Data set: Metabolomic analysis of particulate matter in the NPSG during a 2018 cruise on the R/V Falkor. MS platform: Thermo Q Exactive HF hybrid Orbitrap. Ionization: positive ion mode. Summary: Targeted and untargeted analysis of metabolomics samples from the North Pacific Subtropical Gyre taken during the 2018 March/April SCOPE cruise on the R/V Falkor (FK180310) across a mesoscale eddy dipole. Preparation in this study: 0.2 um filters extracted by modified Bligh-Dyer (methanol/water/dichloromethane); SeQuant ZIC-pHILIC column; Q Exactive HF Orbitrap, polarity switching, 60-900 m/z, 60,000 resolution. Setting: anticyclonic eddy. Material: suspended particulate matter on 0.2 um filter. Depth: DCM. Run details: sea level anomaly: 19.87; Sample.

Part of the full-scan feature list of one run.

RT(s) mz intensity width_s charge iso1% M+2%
393 185.092 9.4e5 18 1 9 -
396 139.050 9.5e5 37 - - -
397 170.118 7.8e5 25 - - -
400 168.066 7.8e5 294 - - -
400 174.039 1.6e6 16 1 6 -
402 155.054 7.0e6 16 1 4 -
402 177.036 5.7e5 16 - - -
402 152.057 1.9e7 16 1 5 1
402 162.112 5.6e6 18 1 8 -
402 153.054 4.5e5 23 - - -
407 148.097 3.2e6 19 1 7 -
407 236.149 7.6e5 20 - - -
407 146.118 6.1e5 17 - - -
409 181.011 1.4e6 5 - - -
409 124.100 8.9e5 5 - - -
409 119.090 4.6e5 4 - - -
409 112.076 3.8e5 488 - - -
409 87.092 3.4e5 29 - - -
415 173.092 1.5e6 17 - - -
415 180.102 9.8e5 20 - - -
415 165.058 7.3e5 16 - - -
416 160.097 4.7e6 18 - - -
416 121.032 4.4e6 15 1 4 4
416 171.113 1.1e6 487 - - -
416 147.047 3.6e5 15 - - -
417 166.086 4.3e5 24 - - -
418 62.061 5.3e6 472 1 3 -
419 161.100 3.7e5 16 - - -
419 72.081 3.1e5 24 - - -
421 80.132 3.6e5 18 - - -
422 180.044 4.6e5 138 - - -
423 139.018 2.2e6 137 1 5 -
423 197.008 3.2e5 88 - - -
424 122.081 2.0e6 15 1 5 -
424 126.137 8.0e5 18 - - -
425 181.031 9.0e5 89 - - -
426 104.071 1.1e6 416 - - -
438 155.081 1.4e7 15 1 8 -
445 158.118 3.9e5 20 - - -
449 116.071 2.9e6 17 - - -
449 122.108 8.9e5 15 - - -
449 70.066 3.9e5 18 - - -
450 241.960 3.1e5 33 - - -
451 123.115 3.7e6 15 1 6 -
451 225.982 1.7e6 33 - - -
451 77.110 3.8e5 15 - - -
454 143.082 2.3e6 33 - - -
454 227.980 1.9e6 33 1 11 -
455 186.954 4.1e5 32 - - -
456 184.956 3.6e5 34 - - -
462 123.041 1.4e7 122 1 4 14
462 144.102 2.6e6 16 1 8 -
462 141.051 2.2e6 109 1 4 14
462 124.041 1.8e6 113 1 6 -
462 97.992 1.1e6 119 - - -
462 166.046 5.1e5 89 - - -
464 164.067 1.1e7 127 1 10 14
464 106.087 9.7e5 15 1 5 -
465 82.014 5.0e5 119 - - -
467 165.071 3.8e5 115 - - -
471 265.003 9.9e5 385 - - -
472 250.988 1.1e7 384 1 2 -
472 166.086 6.7e5 15 - - -
472 292.014 3.9e5 374 - - -
473 268.014 8.1e5 379 - - -
474 132.102 3.2e7 16 1 6 -
480 160.097 1.0e6 25 1 8 -
491 162.112 3.6e6 22 1 8 -
491 136.047 3.5e5 16 - - -
492 135.047 4.7e7 17 1 6 5
492 179.074 4.1e5 19 - - -
492 759.014 3.6e5 41 - - -
498 193.089 5.6e5 9 - - -
499 129.066 4.3e6 15 1 6 -
499 146.118 2.5e6 20 1 8 -
499 757.017 3.8e5 40 - - -
502 212.095 1.9e6 206 1 9 -
509 94.546 3.1e5 30 - - -
516 236.149 8.4e5 14 1 9 -
526 101.108 3.9e5 9 - - -
526 159.076 3.4e5 22 - - -
536 165.132 4.1e5 20 1 13 -
537 148.106 2.1e6 20 1 11 -
540 176.128 1.1e6 16 1 9 -
543 74.097 2.3e7 7 1 5 -
546 660.064 5.3e5 44 - - -
547 116.118 5.1e5 8 - - -
549 395.047 5.1e5 50 - - -
554 252.144 1.6e6 13 1 10 -
554 186.160 3.5e5 8 - - -
554 269.125 3.2e5 7 - - -
554 104.107 2.1e7 5 1 6 -
556 446.054 2.4e6 49 1 16 60
556 336.053 1.8e6 56 - - -
556 442.059 7.2e5 48 - - -
556 607.060 7.0e5 35 - - -
556 503.051 5.9e5 44 - - -
556 339.048 5.4e5 41 - - -
556 417.555 2.9e5 36 - - -
557 552.060 2.2e6 35 - - -
557 444.057 2.0e6 49 1 26 -
557 177.043 1.7e6 50 - - -
557 554.057 1.7e6 36 - - -
557 179.040 1.7e6 52 - - -
557 499.057 1.6e6 43 - - -
557 707.076 1.5e6 49 - - -
557 551.062 1.4e6 41 - - -
557 497.060 1.3e6 43 - - -
557 501.054 1.2e6 44 - - -
557 555.056 1.0e6 36 - - -
557 721.055 9.4e5 49 - - -
557 550.063 8.6e5 36 - - -
557 101.108 6.3e5 5 - - -
557 283.050 6.1e5 47 - - -
557 181.038 5.7e5 52 - - -
557 658.066 5.1e5 43 - - -
557 874.073 5.0e5 31 1 81 68
557 873.075 5.0e5 29 - - -
557 419.552 4.5e5 28 - - -
557 495.063 4.1e5 44 - - -
558 338.050 3.5e6 55 - - -
558 342.044 1.2e6 50 - - -
558 287.044 6.4e5 49 - - -
558 556.054 6.4e5 35 1 38 -
558 609.057 3.6e5 33 - - -
558 420.550 3.1e5 32 - - -
559 713.066 1.6e7 48 1 15 80
559 711.069 1.3e7 49 1 16 -
559 717.061 7.0e6 49 1 8 41
559 709.073 6.5e6 49 1 14 -
559 340.047 2.8e6 51 - - -
559 553.059 1.9e6 36 - - -
559 393.050 1.1e6 48 - - -
559 391.053 9.9e5 49 - - -
559 285.047 9.4e5 49 - - -
559 605.063 6.7e5 34 - - -
559 450.048 5.5e5 48 - - -
559 606.061 5.3e5 26 - - -
559 127.087 5.0e5 5 - - -
559 418.553 4.8e5 39 - - -
559 389.056 4.2e5 49 - - -
559 662.061 3.8e5 30 - - -
559 608.059 3.3e5 27 - - -
559 603.066 3.1e5 34 - - -
560 115.087 1.3e6 5 - - -
560 103.087 1.1e6 5 - - -
560 164.128 5.8e5 5 - - -
560 130.098 4.1e5 6 - - -
560 73.077 3.9e5 5 - - -
560 365.550 2.9e5 36 - - -
563 60.058 4.0e5 8 1 10 -
564 60.064 1.1e6 9 - - -
564 872.076 4.7e5 32 - - -
565 94.546 3.4e5 61 - - -
566 195.010 5.0e5 60 - - -
566 123.100 3.6e5 260 - - -
568 170.994 6.5e5 56 - - -
568 164.960 4.6e5 66 1 15 -
569 152.983 1.5e6 73 - - -
569 154.980 1.1e6 73 - - -
569 198.004 8.7e5 61 - - -
570 194.010 4.5e6 66 - - -
570 196.007 3.7e6 65 - - -
570 207.983 6.2e5 65 - - -
570 205.986 5.6e5 66 - - -
570 183.983 3.3e5 65 - - -
571 179.074 1.2e6 22 1 9 6
571 166.957 5.1e5 54 1 13 40
571 172.991 4.9e5 73 - - -
571 181.986 2.9e5 67 - - -
571 170.010 2.9e5 67 - - -
571 174.995 2.9e5 35 - - -
572 158.981 6.1e5 53 - - -
572 115.958 3.8e5 15 - - -
572 168.961 2.9e5 44 - - -
573 198.010 2.9e6 55 1 6 31
573 156.984 1.7e6 56 - - -
573 289.929 8.9e5 21 1 24 59
573 209.987 6.1e5 55 - - -
573 287.932 5.9e5 20 1 25 -
573 211.984 4.2e5 62 - - -
573 293.931 3.0e5 16 - - -
577 176.092 4.3e5 13 - - -
578 258.110 8.8e5 15 1 7 -
579 182.033 9.1e6 27 1 9 46
579 257.989 4.1e5 7 1 20 92
579 186.028 4.0e5 20 - - -
579 200.043 3.8e5 43 - - -
580 141.006 2.6e6 23 1 3 45
580 198.997 8.1e5 9 1 19 55
580 159.017 8.0e5 26 1 12 39
580 132.077 5.3e5 17 - - -
580 214.974 3.9e5 9 - - -
580 142.007 3.1e5 23 - - -
580 240.023 5.7e5 19 1 22 54
580 90.055 3.0e5 12 - - -
581 93.074 5.6e5 11 - - -
582 193.053 1.2e6 11 1 6 4
582 157.074 8.5e5 14 1 7 -
582 239.021 7.6e5 156 - - -
582 313.000 6.9e5 196 1 27 -
582 269.010 4.0e5 197 1 26 -
582 231.983 3.2e5 196 1 27 29
583 123.040 3.0e7 201 1 4 -
583 181.031 4.4e6 196 - - -
583 82.014 1.2e6 201 - - -
583 225.021 8.4e5 196 1 27 32
583 155.982 5.2e5 197 - - -
583 165.051 3.3e5 162 - - -
584 241.019 3.0e5 33 - - -
585 164.067 2.4e7 201 - - -
585 124.041 3.9e6 201 - - -
585 166.064 3.6e6 201 1 6 -
585 197.008 1.5e6 197 - - -
585 199.041 8.5e5 197 - - -
585 111.069 3.0e5 14 - - -
588 94.547 3.8e5 39 - - -
589 183.028 1.2e6 196 - - -
589 209.048 5.8e5 19 1 9 -
590 125.038 4.5e6 201 - - -
590 165.071 6.1e5 202 - - -
591 165.067 2.5e6 201 - - -
593 147.076 1.8e6 17 1 6 -
594 130.050 9.7e5 17 - - -
598 152.071 8.0e5 416 - - -
599 94.546 3.2e5 24 - - -
602 171.113 5.2e5 205 - - -
602 204.123 2.9e5 26 - - -
604 123.081 1.5e6 527 - - -
604 312.040 9.0e5 66 - - -
604 97.065 7.4e5 612 - - -
605 372.190 7.0e5 12 - - -
605 111.081 5.9e5 612 1 10 -
605 168.065 3.8e5 374 - - -
605 115.076 3.1e5 533 - - -
605 121.101 3.0e5 532 - - -
607 90.055 3.1e5 18 - - -
610 62.061 7.1e6 81 - - -
612 118.086 2.8e6 634 1 5 -
612 87.092 1.4e6 4 - - -
612 101.071 5.8e5 4 - - -
612 309.041 5.4e5 155 - - -
612 124.087 5.2e5 333 - - -
612 111.092 4.2e5 4 - - -
612 97.076 4.2e5 4 - - -
612 132.102 3.6e5 577 - - -
612 75.056 3.3e5 14 - - -
612 98.072 3.0e5 7 - - -
614 104.071 9.2e5 52 1 6 -
615 94.546 3.5e5 11 - - -
616 137.096 3.1e5 545 - - -
622 94.546 3.2e5 19 - - -
632 87.092 9.8e5 4 - - -
632 111.092 3.9e5 4 - - -
636 353.055 5.8e5 29 1 13 -
638 94.546 3.3e5 28 - - -
648 84.045 4.5e5 16 - - -
649 148.060 2.5e6 14 1 6 -
649 130.050 5.5e5 14 - - -
651 166.046 8.6e5 200 - - -
666 94.546 3.1e5 10 - - -
672 139.018 5.3e6 200 - - -
672 180.044 1.1e6 200 - - -
680 141.051 4.7e6 202 1 13 -
689 182.077 3.4e5 200 - - -
698 94.546 3.2e5 33 - - -
702 367.094 1.2e6 152 - - -
723 143.048 7.5e5 202 1 6 -
727 94.546 3.3e5 34 - - -
736 94.546 2.9e5 11 - - -
741 94.546 3.1e5 15 - - -
743 87.092 5.2e5 4 - - -
759 87.092 1.4e6 5 - - -
759 122.007 8.1e5 191 1 14 15
759 101.071 5.6e5 5 - - -
759 89.071 2.9e5 5 - - -
759 103.087 2.9e5 5 - - -
760 151.035 5.6e5 201 - - -
760 94.546 3.3e5 36 - - -
770 97.992 2.7e6 201 - - -
770 100.025 6.6e5 201 - - -
774 87.092 7.4e5 4 - - -
774 296.046 7.0e5 151 - - -
774 312.040 6.2e5 82 - - -
774 88.076 3.3e5 203 - - -
777 224.979 3.5e5 5 - - -
780 212.095 1.3e6 77 - - -
782 282.279 3.0e5 168 - - -
783 223.005 3.1e5 54 - - -
784 262.034 4.7e5 49 - - -
784 94.546 4.5e5 9 - - -
788 114.559 3.9e5 55 - - -
788 133.028 1.8e7 28 - - -
788 317.991 3.2e6 31 - - -
788 810.907 1.3e6 25 1 24 49
788 333.968 1.1e6 31 - - -
788 250.017 9.8e5 25 - - -
788 365.011 6.7e5 25 - - -
788 407.936 6.4e5 27 - - -
788 575.977 3.9e5 22 - - -
788 469.918 3.5e5 28 - - -
788 460.983 3.0e5 21 - - -
789 248.022 1.0e7 25 - - -
789 465.926 9.5e6 28 1 17 31
789 391.958 6.9e6 29 1 17 24
789 363.015 5.1e6 24 - - -
789 478.009 4.0e6 23 1 5 17
789 593.003 3.9e6 21 1 8 22
789 580.920 3.5e6 25 1 19 40
789 695.914 3.2e6 25 1 18 44
789 350.932 2.9e6 33 1 14 27
789 707.997 2.5e6 21 1 12 29
789 292.942 1.7e6 37 - - -
789 822.991 1.2e6 17 1 22 32
789 294.975 1.1e6 30 1 16 -
789 278.961 1.0e6 44 - - -
789 494.869 9.3e5 32 1 33 46
789 368.942 8.6e5 28 1 15 24
789 596.897 7.5e5 27 - - -
789 420.901 6.6e5 47 - - -
789 711.891 5.3e5 25 1 9 -
789 293.991 5.0e5 32 - - -
789 765.494 3.0e5 13 1 69 -
790 94.046 3.9e6 847 - - -
790 367.958 7.0e5 28 1 18 28
791 230.995 2.3e6 26 - - -
791 366.909 1.4e6 32 - - -
791 481.903 1.2e6 27 - - -
791 135.024 9.1e5 28 - - -
792 276.964 4.9e6 44 - - -
792 319.987 6.8e5 32 - - -
792 318.992 5.4e5 32 - - -
792 448.899 4.2e5 27 - - -
792 422.898 3.1e5 34 - - -
793 94.546 4.8e5 22 - - -
794 221.008 2.0e6 55 - - -
796 260.001 2.1e6 57 - - -
796 265.003 1.7e6 36 - - -
796 223.977 4.1e5 36 - - -
797 244.024 1.0e7 57 - - -
797 236.985 3.0e5 53 - - -
800 245.025 1.4e6 56 - - -
800 95.044 5.9e5 471 - - -
803 250.988 1.7e7 66 1 2 -
803 246.021 1.7e6 56 - - -
803 87.092 1.7e6 4 - - -
803 277.965 7.0e5 44 - - -
803 203.998 6.7e5 59 - - -
803 101.071 6.2e5 4 - - -
803 252.977 5.9e5 35 - - -
803 470.882 5.3e5 16 1 17 -
803 292.014 5.2e5 63 - - -
806 218.975 1.2e6 59 - - -
809 87.092 3.2e6 4 - - -
809 101.071 1.2e6 4 - - -
809 111.092 7.8e5 4 - - -
809 97.076 6.7e5 4 - - -
809 89.071 5.2e5 4 - - -
809 113.108 4.6e5 36 - - -
809 75.056 4.4e5 4 - - -
809 98.072 4.3e5 4 - - -
809 129.102 3.9e5 4 - - -
809 99.056 3.9e5 4 - - -
809 69.045 3.2e5 4 - - -
809 125.071 3.2e5 6 - - -
809 127.087 2.9e5 4 - - -
809 202.997 6.2e6 59 - - -
809 204.995 9.1e5 58 - - -
809 94.546 4.1e5 16 - - -
811 144.982 2.1e7 4 1 4 44
811 233.915 5.1e6 4 - - -
811 235.913 4.7e6 4 - - -
811 353.936 3.9e6 5 1 4 43
811 228.196 1.6e6 4 1 14 -
811 139.050 1.1e6 4 - - -
811 137.983 1.1e6 7 - - -
811 226.180 1.0e6 4 - - -
811 338.342 1.0e6 71 1 22 -
811 237.911 9.2e5 3 - - -
811 149.023 8.1e5 4 - - -
811 244.191 8.0e5 4 - - -
811 121.040 7.6e5 3 - - -
811 100.076 5.7e5 573 - - -
811 284.331 4.7e5 3 - - -
811 224.979 4.7e5 40 - - -
811 118.065 4.6e5 626 - - -
811 239.149 4.6e5 3 - - -
811 227.128 4.5e5 86 - - -
811 442.869 4.5e5 4 - - -
811 297.242 4.4e5 3 - - -
811 134.118 4.3e5 3 - - -
811 214.180 4.3e5 3 - - -
811 532.440 4.2e5 3 - - -
811 103.956 4.1e5 4 - - -
811 288.013 4.1e5 3 - - -
811 269.211 4.1e5 3 - - -
811 396.914 4.0e5 31 - - -
811 447.347 3.9e5 3 - - -
811 109.102 3.8e5 618 - - -
811 391.284 3.8e5 4 - - -
